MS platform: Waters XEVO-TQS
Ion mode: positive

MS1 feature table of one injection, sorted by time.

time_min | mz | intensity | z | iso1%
2.74 | 832.847 | 1.2e7 | - | -
2.74 | 760.265 | 1.1e7 | - | -
2.74 | 833.679 | 1.0e7 | - | -
2.74 | 833.487 | 9.8e6 | - | -
2.74 | 832.527 | 9.7e6 | - | -
2.74 | 833.359 | 9.6e6 | - | -
2.74 | 833.039 | 9.4e6 | - | -
2.74 | 760.585 | 8.7e6 | - | -
2.79 | 759.433 | 1.6e7 | - | -
2.79 | 402.284 | 1.5e7 | - | -
2.79 | 758.409 | 1.5e7 | - | -
2.79 | 832.975 | 1.0e7 | - | -
2.85 | 173.850 | 1.6e7 | - | -
2.85 | 759.753 | 1.5e7 | - | -
2.85 | 759.177 | 1.5e7 | - | -
2.85 | 759.113 | 1.5e7 | - | -
2.85 | 759.049 | 1.5e7 | - | -
2.85 | 152.792 | 1.4e7 | - | -
2.85 | 831.439 | 1.3e7 | - | -
2.85 | 832.271 | 1.2e7 | - | -
2.85 | 760.201 | 1.2e7 | - | -
2.85 | 832.143 | 1.2e7 | - | -
2.85 | 832.719 | 1.1e7 | - | -
2.85 | 709.829 | 1.1e7 | - | -
2.85 | 832.591 | 1.1e7 | - | -
2.85 | 833.167 | 1.1e7 | - | -
2.85 | 833.615 | 1.0e7 | - | -
2.85 | 833.423 | 9.2e6 | - | -
2.85 | 833.807 | 9.2e6 | - | -
2.85 | 833.935 | 8.7e6 | - | -
2.85 | 686.083 | 7.7e6 | - | -
2.90 | 831.759 | 1.3e7 | - | -
2.90 | 487.731 | 1.2e7 | - | -
2.90 | 570.042 | 1.2e7 | - | -
2.90 | 832.399 | 1.1e7 | - | -
2.90 | 832.207 | 1.1e7 | - | -
2.90 | 460.465 | 1.0e7 | - | -
2.90 | 831.311 | 9.7e6 | - | -
2.90 | 710.213 | 9.7e6 | - | -
2.90 | 709.637 | 9.7e6 | - | -
2.90 | 833.231 | 9.3e6 | - | -
2.90 | 833.871 | 9.2e6 | - | -
2.90 | 760.649 | 7.8e6 | - | -
2.95 | 402.476 | 8.2e6 | - | -
3.01 | 402.156 | 1.4e7 | - | -
3.01 | 570.170 | 1.2e7 | - | -
3.01 | 268.449 | 8.7e6 | - | -
3.06 | 709.573 | 9.0e6 | - | -
3.06 | 334.695 | 8.8e6 | - | -
3.16 | 685.059 | 9.9e6 | - | -
3.16 | 833.551 | 8.8e6 | - | -
3.16 | 685.251 | 7.3e6 | - | -
3.27 | 149.592 | 1.3e7 | - | -
3.27 | 569.786 | 8.5e6 | - | -
3.27 | 488.435 | 8.3e6 | - | -
3.27 | 389.035 | 7.9e6 | - | -
3.32 | 666.241 | 8.4e6 | - | -
3.37 | 180.890 | 1.6e7 | - | -
3.37 | 180.506 | 1.0e7 | - | -
3.37 | 710.277 | 9.2e6 | - | -
3.43 | 180.762 | 1.6e7 | - | -
3.43 | 181.146 | 1.5e7 | - | -
3.43 | 303.524 | 1.3e7 | - | -
3.43 | 180.634 | 1.2e7 | - | -
3.43 | 181.211 | 1.0e7 | - | -
3.53 | 401.836 | 1.6e7 | - | -
3.53 | 150.168 | 1.6e7 | - | -
3.53 | 211.997 | 1.6e7 | - | -
3.53 | 212.061 | 1.5e7 | - | -
3.53 | 577.850 | 1.3e7 | - | -
3.53 | 211.869 | 1.3e7 | - | -
3.53 | 445.808 | 1.2e7 | - | -
3.53 | 401.708 | 1.1e7 | - | -
3.53 | 401.644 | 9.8e6 | - | -
3.59 | 149.848 | 1.6e7 | - | -
3.59 | 402.028 | 1.6e7 | - | -
3.59 | 150.232 | 1.6e7 | - | -
3.59 | 622.142 | 1.6e7 | - | -
3.59 | 831.823 | 1.5e7 | - | -
3.59 | 621.886 | 1.5e7 | - | -
3.59 | 533.879 | 1.4e7 | - | -
3.59 | 149.720 | 1.4e7 | - | -
3.59 | 534.327 | 1.4e7 | - | -
3.59 | 831.695 | 1.4e7 | - | -
3.59 | 577.978 | 1.4e7 | - | -
3.59 | 490.035 | 1.3e7 | - | -
3.59 | 622.206 | 1.3e7 | - | -
3.59 | 831.503 | 1.3e7 | - | -
3.59 | 685.827 | 1.3e7 | - | -
3.59 | 149.656 | 1.3e7 | - | -
3.59 | 832.015 | 1.3e7 | - | -
3.59 | 832.079 | 1.3e7 | - | -
3.59 | 832.655 | 1.3e7 | - | -
3.59 | 577.914 | 1.3e7 | - | -
3.59 | 831.887 | 1.3e7 | - | -
3.59 | 710.085 | 1.2e7 | - | -
3.59 | 831.567 | 1.2e7 | - | -
3.59 | 709.957 | 1.2e7 | - | -
3.59 | 489.779 | 1.2e7 | - | -
3.59 | 832.783 | 1.2e7 | - | -
